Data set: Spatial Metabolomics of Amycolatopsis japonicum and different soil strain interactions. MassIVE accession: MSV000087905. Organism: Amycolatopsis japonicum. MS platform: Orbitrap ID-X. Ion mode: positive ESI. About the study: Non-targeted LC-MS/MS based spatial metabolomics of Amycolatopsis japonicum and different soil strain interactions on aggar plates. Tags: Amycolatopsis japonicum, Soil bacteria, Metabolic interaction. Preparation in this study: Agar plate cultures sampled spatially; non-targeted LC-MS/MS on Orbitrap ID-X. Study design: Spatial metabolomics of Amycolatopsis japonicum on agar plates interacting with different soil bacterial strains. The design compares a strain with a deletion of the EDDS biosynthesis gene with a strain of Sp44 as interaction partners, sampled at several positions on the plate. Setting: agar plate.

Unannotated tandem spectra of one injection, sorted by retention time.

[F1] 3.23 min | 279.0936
# Peak m/z,Int. [%]
86.0962,100
219.0572,82
279.0942,71
149.0233,28
88.8709,5

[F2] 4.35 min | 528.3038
# Peak m/z,Int. [%]
286.1770,100
155.0816,21
215.1395,12
229.1535,7
353.9149,5
149.8983,5
333.3112,5
380.6732,5
198.1677,4

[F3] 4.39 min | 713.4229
# Peak m/z,Int. [%]
216.1269,100
298.2064,40
499.3100,23
123.1187,23
713.4329,21
159.0672,15
84.0819,13
166.1614,8
81.0708,6
202.1092,6
285.1851,5
651.4006,4
279.7187,4
221.2503,4
242.1413,4
679.3994,4
432.1412,4
591.4384,4

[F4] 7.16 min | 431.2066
# Peak m/z,Int. [%]
119.0863,100
135.0814,29
107.0861,23
133.0659,6
390.7953,5
91.0546,5
344.8237,4

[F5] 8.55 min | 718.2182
# Peak m/z,Int. [%]
339.2950,100
306.9123,67
305.9042,59
361.9309,47
323.9144,19
379.9407,13
472.1711,12
267.8857,9
626.1838,7
319.9187,7
289.9072,7
563.4316,6
274.8564,5
318.7756,5

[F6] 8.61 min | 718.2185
# Peak m/z,Int. [%]
339.2957,100
306.9125,78
305.9049,60
361.9316,49
323.9151,20
379.9415,19
626.1807,13
472.1703,10
324.9207,7
267.8867,6
307.9221,6
250.8837,6
348.9224,6
588.7698,6
319.7655,5
226.1181,5
289.9123,5
175.1998,5
363.9520,5

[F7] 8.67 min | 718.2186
# Peak m/z,Int. [%]
339.2952,100
306.9119,63
305.9049,54
361.9311,44
323.9153,15
379.9434,15
324.9203,7
626.1740,7
472.1746,5
289.9058,5
362.9384,5
95.0865,5
607.1413,5
324.7060,5
344.9313,4
121.1030,4
225.9338,4
393.8170,4
239.0488,4

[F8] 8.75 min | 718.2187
# Peak m/z,Int. [%]
339.2952,100
306.9123,68
305.9042,64
361.9311,44
379.9424,18
323.9150,15
626.1838,13
267.8852,8
324.9211,8
472.1712,8
250.8843,7
319.9196,7
95.0867,6
97.1023,6
571.1570,5
570.1539,5
268.8925,5
620.1021,5
354.7160,5
348.9249,4
288.9038,4
82.9306,4

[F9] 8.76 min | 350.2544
# Peak m/z,Int. [%]
171.1202,100
133.1043,78
115.0938,66
143.0887,52
105.0729,33
135.0837,24
87.0622,22
91.0208,18
109.0315,13
107.0519,12
144.1207,8
218.1572,7
156.1201,7
93.0359,6
201.1396,6
75.0258,5
166.9475,5
77.0417,5

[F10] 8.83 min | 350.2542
# Peak m/z,Int. [%]
133.1045,100
115.0938,95
171.1204,89
143.0891,68
105.0729,46
87.0625,26
135.0836,24
91.0209,21
109.0318,16
107.0522,10
156.1204,9
275.9932,7
117.0729,6
291.8552,6

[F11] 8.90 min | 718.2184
# Peak m/z,Int. [%]
339.2952,100
306.9120,88
305.9045,63
361.9315,56
323.9153,23
379.9431,17
472.1714,10
626.1811,10
324.9223,9
267.8869,8
95.0866,8
289.9074,7
250.8812,7
268.8926,6
435.9677,5
319.9202,5
288.9024,5
336.1823,5
331.9071,4
257.9828,4

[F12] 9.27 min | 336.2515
# Peak m/z,Int. [%]
295.1364,100
293.1214,37
313.1473,23
208.8360,6
311.1297,5

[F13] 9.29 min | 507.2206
# Peak m/z,Int. [%]
507.2254,100
353.3078,65
155.0115,32
451.1601,13
81.0704,10
137.0012,9
95.0867,9
135.1180,8
121.1017,7
199.1296,6
157.1766,6
147.8147,5

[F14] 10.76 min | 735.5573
# Peak m/z,Int. [%]
89.0608,100
133.0878,49
90.0642,25
134.0912,18
87.0451,13
550.3501,11
135.0925,10
549.3483,10
177.1150,9
91.0653,7
178.1180,4
179.1199,4
548.3420,4
131.0719,3
88.0488,3

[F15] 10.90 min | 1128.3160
# Peak m/z,Int. [%]
355.0703,100
299.0628,67
359.0291,55
429.0898,46
239.0956,46
221.0852,45
149.0450,37
225.0434,35
281.0522,32
285.0109,30
341.0186,26
344.9772,17
415.0382,14
167.0557,13
418.9946,12
268.9799,12
227.0230,9
283.0322,7
400.9838,7
324.9851,6
959.7304,6
377.7410,5

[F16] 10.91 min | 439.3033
# Peak m/z,Int. [%]
89.0605,100
133.0873,55
239.1519,43
240.1556,31
90.0639,20
134.0908,18
103.0401,10
379.2851,9
177.1141,7
195.1248,6
87.0447,5
253.1310,4
216.7731,3
207.1238,3
67.9797,3
169.2020,3

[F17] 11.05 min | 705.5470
# Peak m/z,Int. [%]
89.0608,100
133.0878,55
90.0642,26
134.0912,23
506.3243,14
505.3205,13
177.1151,10
135.0926,10
87.0451,9
91.0653,9
178.1185,5
504.3195,5
705.5576,5
179.1202,3

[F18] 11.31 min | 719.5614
# Peak m/z,Int. [%]
89.0608,100
133.0879,49
134.0913,23
90.0643,23
505.3206,14
87.0452,12
506.3225,11
91.0653,10
135.0926,10
177.1153,7
178.1187,6
719.5644,5
504.3171,5
88.0483,4
179.1188,4

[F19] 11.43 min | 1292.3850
# Peak m/z,Int. [%]
355.0709,100
359.0293,48
299.0624,37
429.0908,37
285.0110,36
371.1025,29
341.0196,22
281.0525,16
149.0453,13
268.9803,11
225.0449,10
833.7003,7
415.0319,7
445.1175,7
459.7574,6

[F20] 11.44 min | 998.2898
# Peak m/z,Int. [%]
355.0706,100
356.0712,60
285.0106,47
359.0290,46
299.0626,35
371.1006,25
360.0298,24
430.0893,23
149.0449,23
429.0894,22
300.0629,22
281.0520,21
286.0104,18
341.0188,16
268.9787,15
223.0640,14
372.1016,13
225.0432,9
344.9757,9
342.0169,8
221.0846,8
167.0556,7

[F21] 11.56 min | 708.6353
# Peak m/z,Int. [%]
89.0609,100
327.2070,78
133.0880,65
495.2751,40
551.3396,22
607.4035,19
708.6412,15
439.2115,15
177.1153,14
663.4665,13
283.1802,6
239.1534,4
383.1477,4
221.1423,4
195.1248,3

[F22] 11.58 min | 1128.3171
# Peak m/z,Int. [%]
355.0694,100
299.0618,82
359.0279,64
221.0844,60
149.0446,55
429.0881,53
239.0948,49
225.0428,44
356.0699,43
281.0514,35
430.0893,33
285.0098,29
300.0626,27
360.0285,26
341.0175,21
167.0552,20
415.0361,17
222.0850,15
227.0217,14
344.9761,13
295.1038,12
282.0524,12

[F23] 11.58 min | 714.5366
# Peak m/z,Int. [%]
283.2684,100
89.0608,33
133.0879,20
87.0451,13
551.5147,9
441.3298,6

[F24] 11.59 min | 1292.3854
# Peak m/z,Int. [%]
355.0703,100
359.0290,57
285.0104,47
299.0625,46
356.0708,40
429.0899,31
149.0446,24
371.1024,21
360.0279,20
281.0525,19
300.0643,15
268.9790,15
341.0188,14
286.0120,13
225.0431,10
445.1190,10
372.1011,10
430.0899,9
223.0640,8
239.0958,7
167.0557,7
444.8858,6

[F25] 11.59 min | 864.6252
# Peak m/z,Int. [%]
133.0867,100
679.4163,27
177.1137,27
560.5276,26
864.6368,17
559.5176,10
175.0984,7
221.1400,7
369.2171,5
131.0701,5
117.1365,4
117.0910,4
92.9356,3

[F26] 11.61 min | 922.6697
# Peak m/z,Int. [%]
133.0858,100
922.6757,32
177.1124,21
723.4321,19
476.9098,11
315.7959,9
284.6915,8
222.8266,8
252.1493,8

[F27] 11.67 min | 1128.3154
# Peak m/z,Int. [%]
355.0699,100
299.0621,77
221.0845,61
359.0284,59
149.0447,53
239.0952,47
225.0433,46
429.0894,46
356.0705,44
281.0517,34
285.0100,32
430.0898,30
300.0629,28
360.0292,28
341.0182,23
167.0555,20
222.0853,19
415.0374,16
344.9768,16
227.0219,15
282.0524,12
295.1036,11

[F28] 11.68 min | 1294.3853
# Peak m/z,Int. [%]
355.0703,100
359.0288,62
285.0112,51
299.0625,49
356.0706,42
357.0685,28
429.0895,26
371.1015,25
360.0289,25
149.0448,24
281.0527,23
341.0189,22
268.9792,18
225.0437,17
300.0646,16
361.0281,15
430.0911,15
286.0121,14
301.0613,11
223.0632,9
221.0843,9
373.0978,8

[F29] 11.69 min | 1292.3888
# Peak m/z,Int. [%]
355.0702,100
359.0292,56
285.0107,43
299.0626,37
429.0903,30
371.1011,20
281.0524,18
341.0190,18
149.0449,14
225.0438,13
445.1206,11
223.0646,8
268.9799,8
415.0401,7
342.9962,6
324.9867,5
1243.1434,5
303.0182,5
775.0664,5
167.0552,4
227.0231,4
1160.3055,4

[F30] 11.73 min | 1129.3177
# Peak m/z,Int. [%]
355.0708,100
299.0630,75
221.0850,62
359.0294,59
429.0908,51
239.0956,50
149.0451,49
356.0713,43
225.0436,42
281.0527,33
285.0108,32
430.0908,31
300.0638,25
360.0302,21
341.0191,21
167.0558,17
222.0859,16
344.9771,15
227.0233,15
240.0969,13
295.1039,13
415.0379,12

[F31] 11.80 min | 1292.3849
# Peak m/z,Int. [%]
355.0696,100
359.0281,55
285.0098,52
299.0618,46
356.0703,39
429.0881,30
371.1004,23
341.0177,19
149.0447,18
281.0519,18
430.0900,16
360.0278,14
225.0427,13
300.0634,13
286.0099,13
268.9777,12
223.0631,11
167.0553,10
372.1034,8
445.1208,7
415.0390,6
344.9749,5

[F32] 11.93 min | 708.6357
# Peak m/z,Int. [%]
495.2751,100
89.0608,100
133.0879,70
327.2068,68
551.3387,57
607.4022,50
439.2112,45
663.4669,34
708.6426,17
383.1479,12
177.1151,11
87.0450,6
283.1798,5
239.1527,5
327.1607,4
117.0921,4
221.1420,3

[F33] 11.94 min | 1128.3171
# Peak m/z,Int. [%]
355.0696,100
299.0622,74
221.0847,64
359.0281,55
149.0449,53
239.0952,52
429.0886,48
356.0703,45
225.0432,44
281.0518,40
430.0893,36
285.0104,31
300.0631,27
360.0285,25
341.0181,21
167.0556,18
227.0226,17
415.0368,16
222.0858,15
344.9762,14
240.0961,13
282.0534,12

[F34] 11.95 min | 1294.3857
# Peak m/z,Int. [%]
355.0698,100
359.0282,59
299.0621,51
285.0100,50
356.0709,39
429.0890,26
357.0667,24
371.1009,22
360.0293,21
281.0518,20
268.9786,18
149.0445,18
341.0180,18
300.0631,16
286.0106,16
225.0431,14
361.0286,13
431.0869,12
223.0639,11
430.0903,11
287.0070,8
373.0965,8

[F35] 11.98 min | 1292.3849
# Peak m/z,Int. [%]
355.0697,100
359.0281,49
299.0621,39
285.0099,38
429.0891,36
371.1007,24
281.0518,19
149.0446,17
341.0175,17
268.9786,14
225.0436,10
445.1189,8
223.0635,7
324.9872,6
415.0373,6
344.9771,6
303.0219,4
227.0227,4
221.0842,4
167.0552,4
373.0802,3
503.1013,3

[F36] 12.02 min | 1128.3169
# Peak m/z,Int. [%]
355.0695,100
299.0620,81
359.0281,63
429.0882,61
221.0846,57
239.0952,47
149.0449,45
225.0432,41
281.0516,34
285.0099,30
341.0174,20
415.0365,19
167.0556,18
344.9758,14
418.9947,13
227.0226,11
295.1040,10
268.9783,10
503.1069,8
324.9869,6
400.9840,6
373.0804,5

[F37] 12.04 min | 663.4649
# Peak m/z,Int. [%]
663.4709,100
495.2706,26
439.2075,14
551.3345,13
607.3972,8
383.1436,5
89.0601,2
327.0799,2
133.0869,1
495.3459,1

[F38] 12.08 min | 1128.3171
# Peak m/z,Int. [%]
355.0692,100
299.0619,78
221.0845,62
359.0277,58
429.0882,57
239.0950,48
149.0448,46
225.0431,41
281.0515,35
285.0098,33
341.0175,21
415.0363,18
167.0553,17
344.9756,15
418.9949,14
227.0222,12
268.9782,10
295.1036,9
503.1068,8
324.9861,7
283.0311,6
342.9957,6

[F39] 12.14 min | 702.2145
# Peak m/z,Int. [%]
89.0608,100
133.0879,62
503.3153,25
355.0759,18
177.1151,12
87.0452,11
359.0341,8
299.0673,7
285.0151,7
371.1076,5
429.0968,5
223.0675,5
341.0238,4
281.0563,4
131.0724,3
149.0472,3
221.1423,3

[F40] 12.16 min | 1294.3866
# Peak m/z,Int. [%]
355.0698,100
359.0287,55
285.0100,50
299.0619,48
356.0702,39
357.0681,29
429.0893,29
371.1007,26
149.0445,24
341.0180,23
360.0283,20
281.0518,20
430.0904,18
286.0105,18
268.9786,17
300.0623,16
361.0264,14
225.0430,13
301.0598,11
167.0551,10
223.0634,9
445.1203,8

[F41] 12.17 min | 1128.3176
# Peak m/z,Int. [%]
355.0700,100
299.0624,75
359.0287,58
221.0849,58
429.0892,53
239.0953,45
149.0450,43
225.0434,36
281.0523,34
285.0105,28
341.0184,22
415.0365,16
167.0557,15
344.9767,15
418.9957,13
227.0225,11
295.1043,10
268.9788,10
503.1082,8
324.9864,6
369.1225,5
400.9854,5

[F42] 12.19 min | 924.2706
# Peak m/z,Int. [%]
355.0699,100
359.0285,51
285.0101,37
299.0623,36
429.0891,33
371.1012,29
341.0183,16
281.0517,15
149.0448,15
223.0637,13
268.9785,11
445.1212,9
225.0430,9
221.0843,5
167.0552,5
373.0804,5
415.0381,4
324.9862,4
239.0952,3
344.9771,3
227.0229,3
297.0831,3

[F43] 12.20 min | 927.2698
# Peak m/z,Int. [%]
355.0707,100
357.0688,88
356.0716,84
359.0294,50
360.0300,49
285.0111,46
361.0276,45
299.0628,44
358.0696,43
286.0112,36
430.0912,34
300.0638,32
287.0085,30
371.1026,27
372.1033,27
373.1003,25
149.0452,25
431.0874,24
301.0610,23
281.0516,21
223.0644,19
432.0893,19

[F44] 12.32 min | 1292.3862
# Peak m/z,Int. [%]
355.0696,100
359.0281,58
285.0099,45
299.0619,44
429.0883,32
371.1006,22
281.0517,21
341.0179,21
149.0445,20
268.9785,19
225.0430,13
223.0638,8
445.1185,7
324.9867,7
415.0344,7
342.9963,5
344.9782,5
167.0555,4
221.0832,4
373.0791,4
227.0218,4
239.0950,4

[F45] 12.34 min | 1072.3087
# Peak m/z,Int. [%]
355.0705,100
356.0712,50
359.0294,50
299.0623,48
285.0110,35
371.1019,27
429.0896,24
360.0291,23
149.0448,23
281.0529,21
341.0196,20
300.0629,16
430.0923,16
225.0434,15
286.0102,15
268.9800,12
372.1043,12
223.0635,10
282.0511,9
445.1200,8
342.0171,7
446.1261,6

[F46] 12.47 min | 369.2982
# Peak m/z,Int. [%]
369.2988,100
173.5164,12
217.6977,5
67.2718,5
191.9319,5

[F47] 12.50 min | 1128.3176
# Peak m/z,Int. [%]
355.0698,100
299.0622,78
221.0847,64
359.0281,56
429.0889,53
149.0449,52
239.0952,47
356.0704,44
225.0432,42
281.0516,35
430.0895,34
285.0101,30
300.0629,27
341.0180,22
360.0284,22
167.0555,18
415.0374,18
222.0857,14
240.0956,13
227.0224,13
295.1038,13
344.9760,12

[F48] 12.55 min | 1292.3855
# Peak m/z,Int. [%]
355.0696,100
359.0281,58
285.0098,50
299.0619,48
356.0700,40
357.0684,27
429.0887,27
281.0517,24
371.1012,24
360.0287,23
149.0444,22
341.0180,19
361.0264,17
268.9785,15
225.0426,15
300.0627,14
430.0898,14
286.0102,13
431.0873,13
301.0605,12
372.1014,10
223.0630,9

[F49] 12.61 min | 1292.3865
# Peak m/z,Int. [%]
355.0696,100
359.0280,53
285.0099,42
299.0618,41
429.0888,32
371.1009,25
281.0517,20
268.9782,17
149.0444,17
341.0180,17
225.0428,9
445.1202,7
223.0639,7
415.0384,6
344.9762,5
373.0813,5
221.0838,5
167.0551,5
342.9957,5
324.9872,5
227.0211,4
283.0294,4

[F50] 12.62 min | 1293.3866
# Peak m/z,Int. [%]
355.0705,100
357.0688,89
356.0712,80
285.0115,63
299.0620,56
359.0287,51
361.0266,39
360.0284,37
287.0085,34
149.0450,33
300.0625,33
301.0609,29
371.1014,28
431.0897,28
286.0112,26
225.0431,26
429.0909,26
268.9783,22
430.0913,20
281.0518,19
372.1069,19
341.0187,19

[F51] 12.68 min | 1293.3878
# Peak m/z,Int. [%]
355.0701,100
356.0713,65
359.0292,60
285.0106,57
299.0630,57
357.0689,41
360.0292,36
429.0902,33
371.1016,24
149.0447,24
361.0272,24
281.0522,23
268.9786,22
430.0904,22
286.0111,21
300.0637,19
225.0431,19
341.0182,18
372.1021,17
431.0886,17
287.0088,16
282.0524,16

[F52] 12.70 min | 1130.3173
# Peak m/z,Int. [%]
355.0700,100
299.0622,95
149.0447,81
221.0846,81
356.0705,76
239.0952,68
359.0287,61
357.0683,59
225.0431,54
300.0630,50
360.0287,47
429.0894,45
281.0519,44
430.0901,41
431.0879,38
361.0262,36
285.0101,36
301.0608,29
222.0856,28
167.0552,27
341.0181,24
240.0959,24

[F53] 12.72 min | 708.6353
# Peak m/z,Int. [%]
495.2744,100
89.0608,87
551.3392,60
133.0880,50
607.4025,44
663.4644,36
439.2114,36
117.0927,18
327.2066,16
87.0451,11
383.1478,10
177.1154,10
239.1536,8
85.1022,7
221.1417,5
195.1252,5
161.1195,4
131.0716,4
151.0986,4

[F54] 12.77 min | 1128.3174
# Peak m/z,Int. [%]
355.0692,100
299.0618,72
359.0278,62
221.0844,59
429.0880,57
239.0949,48
149.0447,42
225.0429,41
281.0513,36
285.0097,29
341.0179,22
415.0363,16
344.9755,14
167.0554,14
227.0220,12
295.1035,10
418.9946,10
268.9783,8
503.1059,7
369.1203,6
324.9862,6
283.0306,6

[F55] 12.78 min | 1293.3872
# Peak m/z,Int. [%]
355.0704,100
356.0710,61
299.0626,55
285.0107,54
359.0292,54
357.0688,42
360.0288,35
149.0449,28
371.1013,26
429.0900,25
361.0277,23
281.0526,23
268.9789,23
341.0184,22
286.0118,21
300.0632,20
430.0907,19
431.0878,17
301.0602,16
358.0687,13
225.0434,13
372.1016,12

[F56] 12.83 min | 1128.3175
# Peak m/z,Int. [%]
355.0695,100
299.0618,89
221.0842,83
149.0444,75
239.0948,73
356.0703,71
359.0280,60
357.0678,58
225.0427,57
300.0626,51
430.0894,45
281.0513,44
429.0897,44
431.0872,41
360.0284,39
361.0261,34
285.0098,33
222.0850,31
167.0551,30
301.0596,28
282.0524,23
240.0954,23

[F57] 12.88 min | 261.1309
# Peak m/z,Int. [%]
261.1315,100
120.0803,10
69.9290,7
161.8725,6
212.1081,5

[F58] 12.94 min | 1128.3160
# Peak m/z,Int. [%]
355.0701,100
299.0624,76
359.0287,62
429.0893,54
221.0848,52
239.0954,45
149.0450,40
225.0434,37
281.0520,33
285.0106,27
341.0186,19
167.0557,15
415.0372,15
344.9766,15
418.9961,12
227.0225,11
295.1043,10
268.9789,9
503.1077,7
283.0312,6
400.9848,6
324.9873,5

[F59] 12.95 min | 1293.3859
# Peak m/z,Int. [%]
355.0695,100
359.0280,64
285.0099,54
299.0620,49
356.0701,41
429.0886,32
371.1008,25
281.0514,21
360.0283,20
341.0179,19
149.0448,18
430.0895,17
268.9784,17
225.0429,14
300.0633,14
286.0110,11
445.1184,10
372.1024,9
223.0640,8
167.0555,8
342.0182,6
324.9859,5

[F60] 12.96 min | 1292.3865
# Peak m/z,Int. [%]
355.0699,100
359.0283,54
299.0622,47
285.0104,44
429.0891,35
371.1008,25
281.0520,20
268.9787,17
341.0188,17
149.0449,15
225.0433,12
445.1208,8
223.0637,7
167.0551,6
344.9774,6
221.0853,6
324.9869,5
415.0368,5
373.0801,5
227.0225,5
303.0223,5
239.0958,4

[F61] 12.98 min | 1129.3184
# Peak m/z,Int. [%]
355.0696,100
299.0621,80
221.0846,69
149.0449,65
239.0951,59
359.0281,57
225.0432,49
429.0884,47
356.0702,43
281.0516,37
285.0103,34
357.0676,33
430.0891,26
300.0626,26
431.0870,25
341.0179,24
360.0281,23
301.0599,21
361.0260,20
167.0555,20
222.0855,18
240.0959,16

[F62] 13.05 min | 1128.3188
# Peak m/z,Int. [%]
355.0697,100
299.0621,75
359.0283,60
429.0886,57
221.0847,56
239.0952,42
149.0449,41
225.0432,39
281.0518,32
285.0101,25
341.0181,20
415.0372,18
167.0555,14
227.0222,12
344.9762,12
418.9952,12
295.1041,10
268.9786,9
503.1071,8
324.9869,5
400.9859,5
369.1208,5

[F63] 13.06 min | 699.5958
# Peak m/z,Int. [%]
105.0025,100
429.3140,14
104.9937,14
85.1028,10
97.1031,9
83.0871,7
89.0072,6
111.1192,5
357.2901,3
